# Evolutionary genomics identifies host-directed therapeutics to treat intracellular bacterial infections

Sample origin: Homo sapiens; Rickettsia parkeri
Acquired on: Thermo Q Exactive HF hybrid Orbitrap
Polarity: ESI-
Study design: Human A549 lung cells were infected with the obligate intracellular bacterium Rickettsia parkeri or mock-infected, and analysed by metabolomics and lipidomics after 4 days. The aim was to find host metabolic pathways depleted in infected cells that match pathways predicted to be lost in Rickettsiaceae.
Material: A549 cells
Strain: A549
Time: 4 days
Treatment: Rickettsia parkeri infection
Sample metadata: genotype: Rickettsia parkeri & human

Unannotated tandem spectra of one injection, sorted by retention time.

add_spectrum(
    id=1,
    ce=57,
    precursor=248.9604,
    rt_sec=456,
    ions=[(112.986, 100)]
)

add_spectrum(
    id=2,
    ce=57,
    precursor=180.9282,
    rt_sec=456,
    ions=[(112.986, 100)]
)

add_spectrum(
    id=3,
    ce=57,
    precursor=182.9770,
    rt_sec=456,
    ions=[(114.990, 100), (112.986, 55), (77.575, 36), (52.396, 29)]
)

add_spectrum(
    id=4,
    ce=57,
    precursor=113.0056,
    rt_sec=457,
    ions=[(86.344, 43), (84.991, 100), (83.924, 48), (68.996, 66), (52.392, 43)]
)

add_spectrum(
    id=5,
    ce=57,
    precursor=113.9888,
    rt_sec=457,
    ions=[(102.379, 94), (93.617, 79), (91.454, 90), (84.803, 100), (65.664, 90)]
)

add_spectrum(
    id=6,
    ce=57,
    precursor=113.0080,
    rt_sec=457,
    ions=[(84.991, 100), (80.159, 50), (76.141, 49), (73.933, 57), (50.670, 45)]
)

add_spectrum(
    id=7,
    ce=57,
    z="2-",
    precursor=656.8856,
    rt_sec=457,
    ions=[(452.923, 5), (384.935, 16), (316.948, 46), (248.960, 55), (180.973, 10), (112.986, 100)]
)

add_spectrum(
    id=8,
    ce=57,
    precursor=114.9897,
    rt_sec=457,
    ions=[(100.427, 100), (71.172, 85)]
)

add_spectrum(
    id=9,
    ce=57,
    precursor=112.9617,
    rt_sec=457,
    ions=[(106.974, 56), (84.991, 100), (68.975, 59), (61.971, 55), (58.015, 58), (56.019, 54), (52.083, 61)]
)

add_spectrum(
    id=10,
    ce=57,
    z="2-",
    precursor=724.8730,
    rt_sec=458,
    ions=[(452.923, 9), (384.935, 28), (316.948, 56), (248.960, 37), (180.973, 12), (112.986, 100)]
)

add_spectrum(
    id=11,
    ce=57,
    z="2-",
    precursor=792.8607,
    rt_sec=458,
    ions=[(656.884, 4), (588.902, 7), (520.912, 12), (452.923, 25), (384.935, 45), (316.948, 49), (248.961, 39), (180.973, 12), (112.986, 100)]
)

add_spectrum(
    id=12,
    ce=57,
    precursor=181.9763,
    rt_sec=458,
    ions=[(113.989, 100), (112.986, 55), (78.557, 12), (76.943, 13), (75.112, 11)]
)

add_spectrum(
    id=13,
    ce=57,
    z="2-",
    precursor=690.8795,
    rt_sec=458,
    ions=[(588.899, 6), (520.910, 10), (452.922, 15), (384.934, 21), (316.947, 29), (248.960, 37), (180.973, 16), (112.986, 100)]
)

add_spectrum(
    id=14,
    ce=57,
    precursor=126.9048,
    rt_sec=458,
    ions=[(126.905, 100), (87.819, 2), (59.633, 3), (56.502, 2)]
)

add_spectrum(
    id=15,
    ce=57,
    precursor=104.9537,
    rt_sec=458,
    ions=[(99.985, 90), (87.159, 100), (77.759, 88), (75.802, 88), (69.244, 94), (62.863, 89)]
)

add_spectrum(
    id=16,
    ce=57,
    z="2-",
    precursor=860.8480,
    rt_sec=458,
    ions=[(860.846, 5), (792.861, 10), (724.873, 7), (656.886, 15), (588.898, 20), (520.909, 43), (452.923, 74), (384.935, 79), (316.948, 100), (248.961, 68), (216.650, 8), (216.624, 7), (180.973, 42)]
)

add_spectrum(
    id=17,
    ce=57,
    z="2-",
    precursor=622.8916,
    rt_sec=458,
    ions=[(1149.932, 14), (452.926, 13), (359.970, 13), (316.950, 36), (248.960, 47), (194.509, 14), (180.973, 24), (150.143, 13), (130.583, 12), (112.986, 100), (104.915, 13), (96.633, 10), (90.050, 11)]
)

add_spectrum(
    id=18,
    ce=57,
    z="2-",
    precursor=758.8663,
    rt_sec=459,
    ions=[(656.884, 8), (588.900, 16), (520.909, 16), (452.923, 25), (384.936, 18), (316.948, 34), (248.960, 36), (219.001, 8), (180.972, 19), (112.986, 100)]
)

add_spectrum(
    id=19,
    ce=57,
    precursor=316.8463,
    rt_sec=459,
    ions=[(180.973, 11), (112.986, 100)]
)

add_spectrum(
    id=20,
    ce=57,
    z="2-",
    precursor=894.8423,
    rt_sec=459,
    ions=[(1107.710, 8), (860.845, 23), (792.860, 32), (770.988, 10), (724.872, 29), (656.883, 41), (588.897, 32), (520.908, 36), (452.922, 32), (398.869, 8), (384.933, 26), (316.949, 45), (248.961, 100), (180.974, 46)]
)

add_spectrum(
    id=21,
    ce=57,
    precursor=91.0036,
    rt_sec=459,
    ions=[(57.325, 98), (56.206, 100)]
)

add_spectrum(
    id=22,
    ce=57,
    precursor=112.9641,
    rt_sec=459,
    ions=[(104.649, 60), (104.285, 62), (89.834, 69), (84.991, 100), (81.472, 62), (63.748, 60), (56.333, 65)]
)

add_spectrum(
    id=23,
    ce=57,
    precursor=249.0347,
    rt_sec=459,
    ions=[(112.986, 100)]
)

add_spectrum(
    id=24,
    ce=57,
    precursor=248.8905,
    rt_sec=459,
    ions=[(112.986, 100)]
)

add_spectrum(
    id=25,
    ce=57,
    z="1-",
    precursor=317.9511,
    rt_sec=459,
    ions=[(181.976, 10), (180.974, 7), (173.161, 4), (113.989, 60), (112.986, 100), (104.916, 5)]
)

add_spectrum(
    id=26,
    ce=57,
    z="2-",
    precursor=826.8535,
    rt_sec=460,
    ions=[(1399.755, 11), (860.842, 13), (821.995, 10), (792.873, 11), (724.875, 19), (656.883, 20), (588.902, 46), (520.912, 41), (452.923, 41), (384.937, 54), (316.949, 49), (248.960, 100), (180.973, 57), (159.114, 9)]
)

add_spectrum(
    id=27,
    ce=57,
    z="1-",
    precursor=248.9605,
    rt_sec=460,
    ions=[(112.986, 100)]
)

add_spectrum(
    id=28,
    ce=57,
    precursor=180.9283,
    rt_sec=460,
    ions=[(112.986, 100)]
)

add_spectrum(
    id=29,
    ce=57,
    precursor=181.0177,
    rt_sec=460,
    ions=[(112.986, 100)]
)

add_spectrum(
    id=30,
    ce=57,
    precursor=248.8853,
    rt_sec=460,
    ions=[(112.986, 100)]
)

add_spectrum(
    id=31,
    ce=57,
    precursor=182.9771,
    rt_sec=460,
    ions=[(121.968, 81), (114.990, 100), (68.409, 99), (67.790, 74), (53.724, 79), (52.437, 85), (50.124, 81)]
)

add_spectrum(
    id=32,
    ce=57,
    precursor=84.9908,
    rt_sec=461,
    ions=[(63.030, 94), (59.587, 100), (57.891, 93)]
)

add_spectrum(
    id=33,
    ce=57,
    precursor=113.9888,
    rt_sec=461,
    ions=[(98.583, 89), (82.402, 100), (58.848, 86), (54.943, 84)]
)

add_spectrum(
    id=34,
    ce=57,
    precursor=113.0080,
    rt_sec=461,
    ions=[(95.178, 79), (84.990, 100), (81.983, 66), (70.701, 62)]
)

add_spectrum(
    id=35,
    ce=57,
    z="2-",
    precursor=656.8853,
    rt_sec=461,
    ions=[(452.924, 5), (384.935, 17), (316.948, 48), (248.961, 50), (180.973, 9), (112.986, 100)]
)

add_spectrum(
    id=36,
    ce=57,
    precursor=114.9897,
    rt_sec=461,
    ions=[(91.429, 98), (84.252, 88), (66.821, 94), (56.077, 100)]
)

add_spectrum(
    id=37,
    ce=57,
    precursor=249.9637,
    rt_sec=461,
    ions=[(214.767, 4), (113.989, 88), (112.986, 100)]
)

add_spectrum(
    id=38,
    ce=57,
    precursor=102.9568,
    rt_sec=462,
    ions=[(77.909, 79), (74.962, 100), (65.048, 87), (61.823, 88), (61.168, 86)]
)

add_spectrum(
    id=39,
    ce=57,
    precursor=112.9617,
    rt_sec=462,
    ions=[(105.930, 48), (104.156, 38), (84.991, 100), (57.627, 43)]
)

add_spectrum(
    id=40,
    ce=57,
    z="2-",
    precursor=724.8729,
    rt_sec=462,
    ions=[(520.909, 7), (452.924, 14), (384.935, 32), (316.948, 60), (248.960, 46), (180.973, 13), (112.986, 100)]
)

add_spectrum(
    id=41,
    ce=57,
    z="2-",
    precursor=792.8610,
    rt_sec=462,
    ions=[(588.896, 5), (520.910, 10), (452.923, 18), (384.935, 35), (316.948, 40), (248.961, 31), (180.973, 9), (112.986, 100)]
)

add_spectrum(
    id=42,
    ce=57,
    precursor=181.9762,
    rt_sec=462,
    ions=[(165.867, 14), (113.989, 100), (112.985, 49), (93.580, 14), (79.827, 14), (65.435, 12)]
)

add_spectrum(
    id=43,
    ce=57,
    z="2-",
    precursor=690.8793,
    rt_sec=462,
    ions=[(520.911, 11), (452.925, 14), (384.935, 15), (316.949, 25), (248.960, 27), (220.324, 5), (180.974, 16), (112.986, 100)]
)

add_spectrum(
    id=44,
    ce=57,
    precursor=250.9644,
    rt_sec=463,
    ions=[(165.161, 10), (114.990, 99), (112.986, 100), (84.969, 9)]
)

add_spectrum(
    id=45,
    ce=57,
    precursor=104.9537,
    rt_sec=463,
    ions=[(90.462, 95), (88.526, 100), (80.932, 100)]
)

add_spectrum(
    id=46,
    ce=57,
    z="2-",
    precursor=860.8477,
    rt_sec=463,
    ions=[(860.852, 4), (724.878, 11), (675.197, 5), (656.888, 16), (588.897, 25), (520.912, 39), (452.924, 76), (384.935, 80), (316.948, 100), (302.698, 6), (248.961, 70), (216.633, 13), (180.973, 35)]
)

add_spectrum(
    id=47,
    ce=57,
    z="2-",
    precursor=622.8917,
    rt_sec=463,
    ions=[(566.964, 9), (462.120, 10), (457.331, 10), (452.926, 15), (384.933, 20), (316.948, 25), (248.961, 37), (234.442, 10), (185.772, 10), (180.973, 14), (153.676, 8), (151.439, 9), (117.047, 9), (112.986, 100)]
)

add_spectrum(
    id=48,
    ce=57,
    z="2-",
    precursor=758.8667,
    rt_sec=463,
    ions=[(588.898, 11), (520.909, 11), (452.922, 14), (384.934, 18), (316.949, 26), (248.961, 26), (180.974, 15), (112.986, 100)]
)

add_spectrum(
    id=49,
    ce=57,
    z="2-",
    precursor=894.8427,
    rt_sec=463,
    ions=[(1230.196, 12), (1145.752, 10), (860.841, 22), (792.857, 33), (724.872, 38), (656.885, 39), (588.897, 43), (520.910, 40), (452.921, 36), (384.934, 40), (316.947, 59), (248.960, 100), (220.983, 14), (180.973, 45)]
)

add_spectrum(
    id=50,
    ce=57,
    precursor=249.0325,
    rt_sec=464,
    ions=[(112.986, 100)]
)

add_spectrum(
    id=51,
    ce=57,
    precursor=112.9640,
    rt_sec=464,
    ions=[(84.990, 100), (81.649, 61), (67.648, 62), (65.851, 58)]
)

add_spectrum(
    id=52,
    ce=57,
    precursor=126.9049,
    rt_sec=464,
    ions=[(126.905, 100), (78.659, 2), (62.643, 2), (54.081, 2), (50.372, 2)]
)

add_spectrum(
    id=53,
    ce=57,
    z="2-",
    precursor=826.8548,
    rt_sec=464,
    ions=[(1637.305, 11), (797.693, 10), (792.863, 17), (724.870, 27), (656.882, 23), (631.229, 10), (588.900, 47), (520.910, 44), (452.924, 40), (384.936, 46), (316.947, 72), (248.960, 100), (180.973, 62), (172.222, 9)]
)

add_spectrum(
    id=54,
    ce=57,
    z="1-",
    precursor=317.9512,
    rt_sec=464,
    ions=[(209.165, 4), (181.977, 9), (180.973, 8), (113.989, 58), (112.986, 100)]
)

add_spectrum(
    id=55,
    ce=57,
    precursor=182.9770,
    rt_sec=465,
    ions=[(174.011, 38), (114.990, 100), (112.985, 56), (65.067, 34)]
)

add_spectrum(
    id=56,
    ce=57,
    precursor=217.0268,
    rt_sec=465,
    ions=[(197.641, 85), (135.911, 94), (134.701, 84), (88.549, 87), (76.954, 81), (62.618, 100)]
)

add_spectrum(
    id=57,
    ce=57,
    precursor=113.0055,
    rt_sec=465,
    ions=[(102.621, 85), (89.312, 81), (84.991, 100), (70.101, 72), (62.218, 78), (59.957, 75)]
)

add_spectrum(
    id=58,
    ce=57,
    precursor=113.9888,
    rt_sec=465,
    ions=[(96.966, 95), (93.451, 96), (78.696, 94), (68.760, 90), (62.675, 93), (55.637, 100)]
)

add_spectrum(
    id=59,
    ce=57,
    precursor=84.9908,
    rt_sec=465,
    ions=[(83.279, 92), (64.258, 100), (62.773, 92), (51.741, 95), (51.380, 85)]
)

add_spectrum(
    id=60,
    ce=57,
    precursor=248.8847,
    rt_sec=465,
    ions=[(112.986, 100)]
)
